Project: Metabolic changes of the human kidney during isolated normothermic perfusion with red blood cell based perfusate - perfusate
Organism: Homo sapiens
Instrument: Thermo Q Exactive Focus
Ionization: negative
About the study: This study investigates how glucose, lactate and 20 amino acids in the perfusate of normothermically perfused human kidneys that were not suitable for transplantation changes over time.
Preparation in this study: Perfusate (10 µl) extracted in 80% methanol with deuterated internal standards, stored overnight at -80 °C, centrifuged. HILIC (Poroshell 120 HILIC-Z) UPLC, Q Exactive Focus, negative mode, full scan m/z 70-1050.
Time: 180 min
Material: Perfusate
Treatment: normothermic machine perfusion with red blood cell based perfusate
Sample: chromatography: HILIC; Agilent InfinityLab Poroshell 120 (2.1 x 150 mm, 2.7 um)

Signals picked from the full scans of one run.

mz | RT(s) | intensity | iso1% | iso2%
251.115 | 345 | 6.0e4 | - | -
172.031 | 345 | 5.1e4 | - | -
92.034 | 346 | 4.2e4 | - | -
119.069 | 346 | 2.7e4 | - | -
146.025 | 346 | 6.0e4 | - | -
187.001 | 346 | 3.8e4 | - | -
89.007 | 346 | 2.7e4 | - | -
188.049 | 346 | 2.7e4 | - | -
217.012 | 347 | 6.4e4 | - | -
105.019 | 347 | 4.0e4 | - | -
115.021 | 347 | 1.7e5 | - | -
167.837 | 347 | 1.5e5 | - | -
92.034 | 347 | 3.3e4 | - | -
89.001 | 349 | 1.8e5 | - | -
89.042 | 349 | 2.7e4 | - | -
119.000 | 349 | 2.6e4 | - | -
89.046 | 349 | 9.0e4 | - | -
140.009 | 349 | 3.2e4 | - | -
150.112 | 350 | 2.9e4 | - | -
89.047 | 350 | 1.7e5 | - | -
114.024 | 350 | 3.4e4 | - | -
119.070 | 350 | 2.8e4 | - | -
118.007 | 350 | 2.7e4 | - | -
192.998 | 350 | 2.6e4 | - | -
129.017 | 352 | 1.0e5 | - | -
89.006 | 352 | 2.9e4 | - | -
267.233 | 352 | 2.6e4 | - | -
89.003 | 352 | 1.3e5 | - | -
89.047 | 352 | 1.2e5 | - | -
135.027 | 352 | 8.9e4 | - | -
159.075 | 352 | 8.3e4 | - | -
92.034 | 352 | 4.3e4 | - | -
171.831 | 353 | 9.2e4 | - | -
173.829 | 353 | 2.9e4 | - | -
172.088 | 353 | 1.2e5 | 13 | -
118.005 | 353 | 4.8e4 | - | -
319.152 | 353 | 4.6e4 | - | -
141.924 | 353 | 2.9e4 | - | -
349.074 | 353 | 1.8e5 | - | -
152.035 | 354 | 6.9e4 | - | -
241.030 | 354 | 3.9e4 | - | -
169.834 | 355 | 1.8e5 | - | -
92.034 | 355 | 4.2e4 | - | -
160.954 | 356 | 8.9e4 | - | -
89.042 | 356 | 2.9e4 | - | -
163.008 | 357 | 4.1e4 | - | -
89.047 | 357 | 1.4e5 | - | -
161.072 | 358 | 5.2e4 | - | -
105.019 | 358 | 4.6e4 | - | -
89.007 | 358 | 3.1e4 | - | -
89.047 | 358 | 1.1e5 | - | -
164.091 | 358 | 5.5e4 | - | -
92.034 | 359 | 4.5e4 | - | -
137.072 | 361 | 4.9e4 | - | -
92.034 | 361 | 4.0e4 | - | -
89.047 | 361 | 1.2e5 | - | -
189.140 | 362 | 1.1e5 | - | -
105.019 | 364 | 4.6e4 | - | -
92.928 | 366 | 9.8e4 | - | -
89.047 | 366 | 9.0e4 | - | -
105.019 | 367 | 4.3e4 | - | -
333.131 | 367 | 3.3e4 | - | -
89.002 | 367 | 1.1e5 | - | -
89.046 | 368 | 1.0e5 | - | -
242.221 | 370 | 2.8e4 | - | -
119.000 | 370 | 2.6e4 | - | -
89.002 | 373 | 9.4e4 | - | -
116.010 | 374 | 5.6e4 | - | -
89.047 | 375 | 9.5e4 | - | -
323.058 | 376 | 3.0e4 | - | -
127.001 | 382 | 1.4e5 | - | -
176.984 | 382 | 4.3e4 | - | -
89.047 | 383 | 8.0e4 | - | -
89.047 | 384 | 7.1e4 | - | -
89.002 | 389 | 7.4e4 | - | -
263.104 | 390 | 2.9e4 | - | -
139.016 | 390 | 3.2e4 | - | -
89.002 | 392 | 6.8e4 | - | -
119.000 | 392 | 2.6e4 | - | -
171.947 | 393 | 3.1e4 | - | -
119.069 | 394 | 2.6e4 | - | -
89.047 | 396 | 5.9e4 | - | -
89.002 | 396 | 5.6e4 | - | -
151.040 | 398 | 4.4e4 | - | -
155.874 | 398 | 3.9e4 | - | -
89.046 | 399 | 5.8e4 | - | -
111.020 | 402 | 9.7e4 | - | -
104.043 | 406 | 2.8e4 | - | -
89.002 | 407 | 5.1e4 | - | -
207.089 | 407 | 2.7e4 | - | -
184.048 | 409 | 3.4e4 | - | -
101.981 | 411 | 2.6e4 | - | -
119.069 | 412 | 2.9e4 | - | -
201.057 | 413 | 7.5e4 | - | -
89.047 | 414 | 4.5e4 | - | -
140.986 | 415 | 8.2e4 | - | -
283.103 | 417 | 2.7e4 | - | -
89.002 | 420 | 4.0e4 | - | -
301.238 | 421 | 2.8e4 | - | -
119.000 | 421 | 2.7e4 | - | -
89.047 | 423 | 3.5e4 | - | -
119.070 | 426 | 2.8e4 | - | -
231.942 | 427 | 2.7e4 | - | -
83.033 | 427 | 6.4e4 | - | -
89.047 | 427 | 3.3e4 | - | -
166.835 | 428 | 3.3e4 | - | -
276.077 | 429 | 1.1e5 | - | -
373.061 | 431 | 6.4e4 | - | -
278.077 | 431 | 4.9e4 | - | -
297.080 | 438 | 5.5e4 | - | -
279.233 | 438 | 3.3e4 | - | -
237.015 | 439 | 4.6e4 | - | -
382.955 | 439 | 4.0e4 | - | -
248.080 | 439 | 6.0e4 | - | -
187.051 | 440 | 3.1e4 | - | -
457.137 | 440 | 4.2e4 | - | -
119.071 | 440 | 2.7e4 | - | -
89.002 | 443 | 2.9e4 | - | -
119.000 | 443 | 2.9e4 | - | -
321.003 | 444 | 3.5e4 | - | -
105.989 | 444 | 3.5e4 | - | -
143.991 | 445 | 5.0e4 | - | -
118.970 | 445 | 2.7e4 | - | -
129.019 | 446 | 3.1e4 | - | -
71.014 | 448 | 2.0e5 | - | -
319.006 | 448 | 9.8e4 | 17 | -
74.033 | 449 | 3.6e4 | - | -
129.019 | 450 | 3.0e4 | - | -
107.016 | 451 | 2.7e4 | - | -
277.060 | 452 | 3.2e4 | - | -
125.900 | 453 | 2.8e4 | - | -
332.084 | 456 | 9.9e4 | - | -
463.093 | 456 | 7.8e4 | - | -
318.010 | 456 | 2.8e4 | - | -
346.025 | 456 | 1.0e5 | - | -
395.096 | 456 | 2.8e4 | - | -
283.030 | 457 | 2.2e5 | - | -
276.987 | 457 | 5.0e4 | - | -
119.001 | 459 | 3.0e4 | - | -
307.064 | 459 | 2.8e4 | - | -
282.033 | 461 | 6.4e4 | - | -
232.105 | 461 | 3.7e4 | - | -
435.296 | 461 | 2.8e4 | - | -
417.078 | 461 | 2.8e4 | - | -
207.139 | 461 | 2.8e4 | - | -
116.972 | 461 | 7.0e4 | - | -
304.977 | 461 | 3.5e4 | - | -
119.070 | 461 | 2.9e4 | - | -
125.900 | 461 | 2.9e4 | - | -
279.981 | 462 | 1.1e5 | - | -
226.065 | 462 | 6.1e4 | - | -
245.028 | 463 | 2.8e4 | - | -
153.017 | 463 | 9.8e4 | - | -
119.000 | 463 | 3.4e4 | - | -
214.947 | 463 | 2.7e4 | - | -
178.991 | 463 | 2.6e4 | - | -
381.101 | 463 | 7.1e4 | - | -
125.900 | 464 | 2.8e4 | - | -
244.056 | 466 | 1.1e5 | - | -
217.878 | 466 | 3.5e4 | - | -
287.083 | 468 | 3.2e4 | - | -
261.059 | 468 | 1.1e5 | - | -
270.091 | 468 | 5.6e4 | - | -
286.025 | 468 | 4.3e4 | - | -
131.035 | 468 | 2.3e5 | - | -
280.979 | 468 | 3.2e4 | - | -
368.108 | 469 | 2.0e5 | - | -
374.149 | 469 | 1.3e5 | - | -
280.986 | 469 | 2.6e4 | - | -
125.024 | 469 | 7.1e4 | - | -
403.082 | 469 | 3.2e4 | - | -
124.066 | 470 | 6.7e4 | - | -
125.900 | 470 | 3.1e4 | - | -
214.949 | 470 | 3.0e4 | - | -
204.056 | 470 | 2.7e4 | - | -
72.993 | 470 | 3.8e4 | - | -
248.089 | 470 | 2.7e4 | - | -
105.017 | 470 | 3.3e4 | - | -
366.163 | 471 | 9.3e4 | - | -
187.042 | 471 | 2.3e5 | - | -
430.121 | 471 | 2.6e4 | - | -
448.131 | 472 | 5.1e4 | - | -
119.000 | 472 | 3.7e4 | - | -
267.072 | 472 | 7.2e4 | - | -
265.076 | 472 | 4.7e4 | - | -
373.153 | 472 | 4.2e4 | - | -
168.089 | 472 | 3.3e4 | - | -
221.071 | 472 | 3.8e4 | - | -
276.131 | 472 | 3.4e4 | - | -
167.837 | 473 | 2.7e4 | - | -
85.029 | 474 | 8.8e4 | - | -
547.168 | 474 | 8.1e4 | 23 | -
167.083 | 474 | 4.8e4 | - | -
247.124 | 474 | 4.7e4 | - | -
321.080 | 474 | 2.0e5 | - | -
95.014 | 474 | 2.7e4 | - | -
185.094 | 474 | 8.2e4 | - | -
441.123 | 474 | 3.6e4 | - | -
369.110 | 474 | 3.4e4 | - | -
296.992 | 474 | 3.3e4 | - | -
